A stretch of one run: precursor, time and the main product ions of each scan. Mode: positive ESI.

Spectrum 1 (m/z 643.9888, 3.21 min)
141.102:27 148.076:36 152.984:34 183.147:25 184.114:27 226.070:26 248.056:30 286.931:30 291.000:44 297.984:33 303.085:28 351.164:31 397.200:26 401.136:34 430.529:50 446.193:30 461.989:38 487.212:32 517.118:35 535.465:29 537.572:32 565.711:42 583.026:39 586.640:31 602.022:34 641.006:100 641.232:26 642.230:30

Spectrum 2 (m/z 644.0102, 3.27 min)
154.865:4 155.076:4 161.003:3 170.997:3 243.070:3 296.092:3 311.085:4 314.186:4 370.220:3 370.897:3 390.037:4 394.078:4 451.155:3 459.843:4 512.585:4 513.043:4 520.206:4 566.959:5 575.311:3 594.231:3 597.300:3 602.014:4 610.975:3 620.969:4 640.254:4 641.010:6 641.508:4 644.013:100

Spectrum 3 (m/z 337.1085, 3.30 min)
96.080:5 125.088:6 149.080:3 166.075:4 184.119:3 186.089:5 195.925:4 201.111:3 212.069:4 237.121:4 257.130:13 273.157:5 274.131:4 284.009:4 284.143:3 285.125:11 286.120:7 290.122:3 299.062:4 303.138:20 304.134:8 306.699:5 315.062:3 321.683:8 330.695:4 335.086:4 335.131:3 337.106:100

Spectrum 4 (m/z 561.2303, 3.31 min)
161.062:11 291.089:9 314.151:10 321.059:14 324.137:12 334.193:12 342.927:11 357.110:12 375.119:10 385.259:9 391.124:11 417.221:11 435.134:9 450.446:9 466.237:12 480.660:10 481.248:10 481.579:9 482.911:9 486.727:12 501.203:9 503.475:10 515.562:10 521.819:11 544.213:14 545.229:11 559.300:10 561.232:100

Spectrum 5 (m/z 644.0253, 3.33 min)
130.062:55 210.084:55 222.016:60 229.152:72 280.099:64 332.162:77 332.192:55 365.421:89 407.074:74 415.995:70 422.377:66 470.878:60 476.271:62 494.040:87 498.952:70 499.183:64 501.100:94 506.940:62 515.038:60 525.185:62 525.566:79 540.868:96 614.411:60 618.250:83 638.310:66 640.999:77 641.509:100 641.663:64

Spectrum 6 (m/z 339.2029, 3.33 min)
110.061:4 120.084:5 124.074:8 125.080:8 126.090:4 145.034:4 155.078:4 159.038:6 202.972:4 217.071:5 226.785:5 243.218:5 244.095:4 247.146:6 248.937:4 259.859:6 263.169:8 265.153:5 267.129:5 288.128:5 291.102:5 308.117:5 321.202:4 325.153:5 330.705:7 334.182:4 337.021:5 337.103:100

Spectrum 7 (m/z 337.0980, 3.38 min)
81.071:40 123.065:48 124.041:60 125.084:92 154.063:45 157.174:43 158.926:38 166.090:67 168.100:42 207.122:58 221.112:57 231.136:50 234.129:42 243.071:38 251.142:40 256.049:48 262.171:42 263.154:43 265.101:47 266.209:42 273.094:63 278.159:65 282.142:53 296.786:48 307.208:38 315.206:68 330.702:100 331.217:57

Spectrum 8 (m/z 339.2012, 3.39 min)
105.032:2 110.975:3 124.074:7 125.084:5 146.086:3 149.106:2 158.000:3 161.007:2 166.085:8 231.153:3 252.158:3 262.154:3 267.102:2 288.125:2 291.174:6 312.668:2 320.157:2 321.699:3 323.174:3 330.199:7 330.700:3 330.982:3 331.193:3 337.105:100 337.698:2 339.203:65

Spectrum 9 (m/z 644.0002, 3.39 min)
137.057:61 173.092:72 185.098:59 204.891:59 233.079:74 327.184:80 380.146:78 407.151:59 410.111:61 418.187:61 440.650:100 443.157:59 469.107:63 469.156:61 485.057:57 488.962:63 490.287:63 518.009:89 518.303:76 546.501:89 550.527:57 554.224:65 564.048:57 587.239:57 602.144:63 613.488:59 622.690:70 641.004:65

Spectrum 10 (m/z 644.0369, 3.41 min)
149.076:32 185.103:32 187.072:35 259.136:34 272.059:38 274.935:45 296.076:50 310.179:35 320.010:51 322.971:46 335.029:34 339.990:43 366.012:43 446.064:38 454.020:38 465.150:42 491.165:53 516.011:62 540.665:39 541.994:36 576.486:35 583.859:35 586.210:42 598.315:34 602.037:73 602.986:34 624.254:38 641.008:100

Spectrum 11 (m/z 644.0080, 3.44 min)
166.978:4 204.057:5 206.119:3 211.138:4 299.016:3 309.194:4 336.104:4 416.330:3 423.088:5 432.136:3 443.794:4 449.143:4 454.184:4 464.171:4 470.764:3 471.168:5 479.224:3 479.932:4 486.168:4 494.183:4 502.158:5 516.243:4 537.108:3 591.278:3 602.014:12 641.005:3 641.384:3 644.009:100

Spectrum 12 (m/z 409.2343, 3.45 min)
117.997:6 138.087:7 153.104:7 154.087:9 179.113:8 181.127:6 182.117:100 183.123:6 184.121:7 226.110:9 226.155:8 238.044:9 283.151:8 317.142:9 325.066:6 327.763:8 339.227:9 340.212:7 354.951:7 359.250:8 363.194:12 364.208:16 368.224:6 369.164:9 384.971:9 401.245:7 404.188:7 409.231:19

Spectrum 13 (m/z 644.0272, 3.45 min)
125.077:41 200.077:34 249.903:46 285.958:33 298.875:34 309.100:55 351.957:33 352.947:34 388.903:37 435.662:58 440.396:46 447.934:32 461.014:34 480.997:32 484.986:42 509.322:45 518.157:41 521.407:47 522.207:47 551.035:41 567.625:41 597.958:33 602.032:82 608.361:33 631.310:46 641.001:100 641.227:38 641.500:42

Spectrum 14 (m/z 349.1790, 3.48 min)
95.059:10 105.036:11 118.999:9 119.087:11 125.070:13 133.105:9 138.097:17 143.073:9 173.073:9 210.018:10 216.140:9 221.033:10 229.133:29 230.107:14 243.924:10 248.045:9 257.128:100 258.153:10 259.053:11 265.943:10 285.119:14 301.114:12 303.130:92 304.130:9 304.159:17 327.799:13 334.693:12 349.184:19

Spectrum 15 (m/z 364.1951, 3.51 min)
122.092:2 125.131:2 136.074:4 150.056:17 164.070:6 166.087:2 192.066:6 213.089:2 238.108:100 239.112:15 240.123:3 357.250:3

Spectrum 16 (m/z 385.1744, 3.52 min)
110.062:13 121.064:12 137.058:16 186.030:10 193.058:13 209.102:10 232.058:83 233.056:13 242.050:9 242.973:9 253.035:10 260.084:24 261.096:39 265.088:15 266.097:11 269.002:14 272.183:11 293.088:17 317.087:10 323.086:15 325.087:11 326.071:11 341.112:14 343.107:10 347.194:10 350.214:11 367.260:10 385.172:100

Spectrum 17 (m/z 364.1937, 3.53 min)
122.055:2 150.053:20 151.058:3 164.069:6 178.084:3 192.065:8 216.130:2 224.930:2 231.014:3 238.077:10 238.108:100 239.112:12 255.046:2 274.007:2 289.116:2 298.049:2 302.144:3 317.163:2 327.681:2 357.232:2

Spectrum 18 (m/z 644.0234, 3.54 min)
125.125:45 207.992:57 211.077:43 222.998:48 282.031:46 291.062:46 326.151:59 339.216:55 343.681:64 378.956:59 399.263:50 423.105:55 425.026:48 427.075:52 438.143:46 450.152:68 490.134:52 553.529:62 579.869:48 582.830:55 602.017:55 603.101:48 622.034:54 635.856:48 640.992:100 641.335:59 642.298:59 642.353:66

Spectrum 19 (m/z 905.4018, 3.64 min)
86.100:6 114.058:6 236.910:7 350.133:8 366.927:7 476.854:7 484.165:7 495.134:8 530.214:7 541.272:6 546.233:6 568.063:7 570.934:7 597.226:8 611.118:7 611.254:7 616.437:6 617.116:12 622.022:6 680.116:8 680.260:7 718.273:7 743.748:7 745.800:9 762.708:7 764.512:7 794.768:6 905.399:100

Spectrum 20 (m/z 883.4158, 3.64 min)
160.117:8 250.146:9 256.054:13 275.181:8 291.067:15 298.113:12 315.130:33 323.091:100 324.095:25 335.014:8 368.124:8 422.164:19 439.141:10 439.183:25 481.843:8 493.208:13 525.027:8 533.100:9 564.147:8 612.478:11 615.983:8 617.208:12 617.255:47 618.256:20 625.963:8 653.428:8 737.212:8 883.413:25

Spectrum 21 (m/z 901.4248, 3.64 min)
75.045:67 133.028:67 135.115:62 140.073:90 186.075:67 192.035:64 200.933:71 222.072:79 227.095:60 274.135:76 303.167:60 325.104:86 345.067:62 461.186:60 469.551:100 544.602:64 545.050:86 587.908:62 622.028:95 676.906:62 696.284:74 706.402:86 741.822:69 758.507:76 806.852:93 809.014:67 839.381:69 843.344:76

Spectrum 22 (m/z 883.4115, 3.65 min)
137.058:7 201.060:9 202.056:10 204.146:6 227.903:7 250.142:7 263.068:11 267.172:10 323.095:100 324.091:10 421.172:7 422.159:25 433.180:7 435.205:7 439.191:27 440.197:7 517.199:7 581.058:7 589.253:27 616.243:7 617.252:66 618.254:19 644.018:9 664.176:9 690.160:7 722.679:7 832.154:6 883.413:88

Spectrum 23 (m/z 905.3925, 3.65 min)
199.146:4 226.140:4 231.093:5 253.037:4 259.809:5 342.961:5 348.814:4 406.196:4 411.219:4 420.118:4 450.984:5 496.163:4 525.237:5 528.201:5 580.136:4 588.093:4 597.216:5 611.246:8 623.029:5 638.516:4 639.785:4 647.584:4 679.863:5 714.327:4 733.407:5 779.211:5 843.094:4 905.395:100

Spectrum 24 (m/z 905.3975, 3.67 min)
144.063:7 239.030:6 369.278:9 385.200:7 399.118:8 428.241:6 441.869:7 462.162:6 558.230:6 591.116:7 610.870:7 612.256:6 622.020:8 632.285:6 663.846:7 668.990:8 682.172:6 706.763:6 741.435:6 752.872:8 767.312:6 768.337:6 785.901:6 870.000:8 887.392:6 888.804:7 903.379:7 905.396:100

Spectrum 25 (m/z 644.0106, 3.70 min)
109.078:3 137.004:3 147.177:3 201.013:4 207.135:4 212.916:3 243.017:3 268.924:3 312.032:4 323.134:3 350.192:3 365.302:3 441.335:3 462.899:3 476.234:3 477.981:3 529.289:4 531.773:4 540.773:3 547.051:4 567.253:4 577.198:3 584.300:4 622.024:3 634.572:4 636.257:3 641.004:11 644.013:100

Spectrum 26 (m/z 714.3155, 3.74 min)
136.079:10 164.074:9 166.087:10 200.074:11 216.151:11 271.031:10 274.153:11 277.190:13 289.156:21 291.169:11 294.964:14 298.863:11 302.114:14 360.190:10 382.144:15 394.154:11 421.905:10 434.035:11 466.174:17 468.165:14 574.308:12 575.496:12 579.013:10 581.665:12 646.768:11 679.056:13 685.646:12 714.319:100

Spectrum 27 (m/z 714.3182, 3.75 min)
214.959:9 219.118:11 271.146:11 279.172:9 290.182:11 299.069:25 304.857:9 310.003:10 324.937:14 355.148:12 381.001:9 382.176:10 402.188:10 467.146:10 470.428:10 480.189:12 482.573:9 516.206:9 537.156:11 542.249:10 566.741:9 580.029:11 622.027:17 652.191:12 694.384:9 696.297:12 710.768:12 714.320:100

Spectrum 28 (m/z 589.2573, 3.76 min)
136.074:2 164.072:6 211.116:4 225.137:2 256.054:3 283.141:2 343.166:100 344.169:17 346.189:3 421.229:4 464.220:5 466.232:9 467.237:4 586.042:4 587.235:3 589.253:9

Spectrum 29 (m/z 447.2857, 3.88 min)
81.031:7 101.062:8 124.981:9 126.967:9 141.064:7 155.080:9 162.025:6 201.010:7 207.003:6 217.118:8 222.971:11 225.107:6 229.137:7 269.062:7 271.210:6 287.148:6 315.883:9 325.107:6 343.142:6 359.255:7 398.935:6 407.001:6 416.051:10 423.198:10 432.327:7 433.298:12 445.223:12 447.290:100

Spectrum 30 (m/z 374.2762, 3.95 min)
95.085:4 105.074:4 107.084:4 119.085:6 121.104:4 133.101:5 145.104:14 147.119:8 157.101:4 159.116:10 173.130:5 175.151:4 187.146:3 193.123:7 199.151:4 215.183:5 227.177:3 243.174:3 245.153:3 259.171:4 261.181:3 313.217:3 337.250:6 355.201:3 355.265:100 356.265:28 357.270:4 374.278:10

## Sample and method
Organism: Homo sapiens
MS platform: impact
Clinical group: healthy
Extract: ethanol-water (9:1)
Method: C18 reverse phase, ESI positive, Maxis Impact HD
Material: feces
Time: day 18
Study: Malawi Legume Study
